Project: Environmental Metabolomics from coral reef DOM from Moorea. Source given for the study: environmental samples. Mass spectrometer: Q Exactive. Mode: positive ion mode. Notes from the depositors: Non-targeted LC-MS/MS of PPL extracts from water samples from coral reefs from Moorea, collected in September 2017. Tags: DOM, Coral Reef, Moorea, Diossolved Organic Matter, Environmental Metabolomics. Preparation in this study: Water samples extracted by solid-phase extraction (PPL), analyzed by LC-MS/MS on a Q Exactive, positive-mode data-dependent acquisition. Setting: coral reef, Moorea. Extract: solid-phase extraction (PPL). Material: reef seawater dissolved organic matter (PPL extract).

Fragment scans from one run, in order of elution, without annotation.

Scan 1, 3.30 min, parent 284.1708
267.1442	204
207.1227	27
161.0812	60
133.0862	154
117.0548	999
89.0599	175
87.0443	21

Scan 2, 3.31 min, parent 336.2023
336.2025	925
276.1810	30
188.0919	23
185.0805	29
183.1028	20
155.1064	25
151.0758	55
134.0818	23
123.0808	26
122.0814	58
116.0706	23
104.0708	999
95.0857	26
86.0602	48

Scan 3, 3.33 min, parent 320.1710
302.1580	35
288.1776	42
288.1441	139
239.0916	42
176.0924	260
167.1063	53
167.0710	38
165.0556	41
155.0821	37
148.0977	182
139.0752	237
104.0708	999
102.0551	296
86.0602	154

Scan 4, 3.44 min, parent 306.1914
306.1958	85
288.1808	999
274.1666	28
256.1550	30
242.1391	63
222.1485	110
162.0763	29
154.0866	61
104.0708	173
88.0394	75
86.0601	21

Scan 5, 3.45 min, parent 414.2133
414.2162	999
397.1541	28
379.1467	48
379.0963	42
361.1320	39
333.1362	34
310.1649	516
292.1544	666
282.1331	30
278.1408	37
260.1284	131
232.1335	74
218.1181	64
200.1089	28

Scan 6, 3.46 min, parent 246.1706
246.1702	318
228.0656	24
214.1441	999
125.0966	23
110.0967	84
109.0895	20
104.0708	796
93.0700	108

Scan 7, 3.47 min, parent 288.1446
288.1443	999
270.1339	850
257.1748	78
256.1544	62
256.1184	230
238.1083	100
221.1543	113
196.0971	98
193.1590	138
184.0970	260
172.0971	43
152.0708	299
104.0706	116
83.0857	65

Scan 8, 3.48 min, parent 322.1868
322.1866	999
304.1768	62
262.1652	716
256.1548	61
230.1392	349
218.1393	184
202.1441	56
198.1127	62
170.1179	545
158.1179	508
140.1072	73
138.0913	58
126.0916	293
104.0708	607

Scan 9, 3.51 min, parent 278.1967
278.1966	999
260.1860	120
242.1757	37
213.9228	27
212.1649	99
186.1492	582
183.1024	45
174.1495	69
154.1230	164
142.1231	79
126.1280	31
125.0962	25
97.1015	44
95.0857	16

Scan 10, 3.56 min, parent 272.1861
272.1856	638
254.1754	639
231.0182	39
194.1615	38
151.1120	37
133.1014	292
132.0657	999
122.0812	37
109.1013	21
107.0857	201
104.0708	485
86.0600	53
84.9599	45

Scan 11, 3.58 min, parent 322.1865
322.1877	999
304.1789	48
262.1653	593
256.1548	32
230.1391	324
218.1388	132
198.1135	31
170.1178	360
158.1180	369
140.1071	55
138.0920	59
126.0916	162
104.0708	719
81.0702	61

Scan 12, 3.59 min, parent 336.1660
318.1907	103
300.1797	78
288.1815	38
215.0920	33
197.0816	36
185.0812	30
183.0657	83
155.0703	71
151.0396	55
127.0756	93
123.0440	71
104.0708	999
86.0603	114
85.0650	36
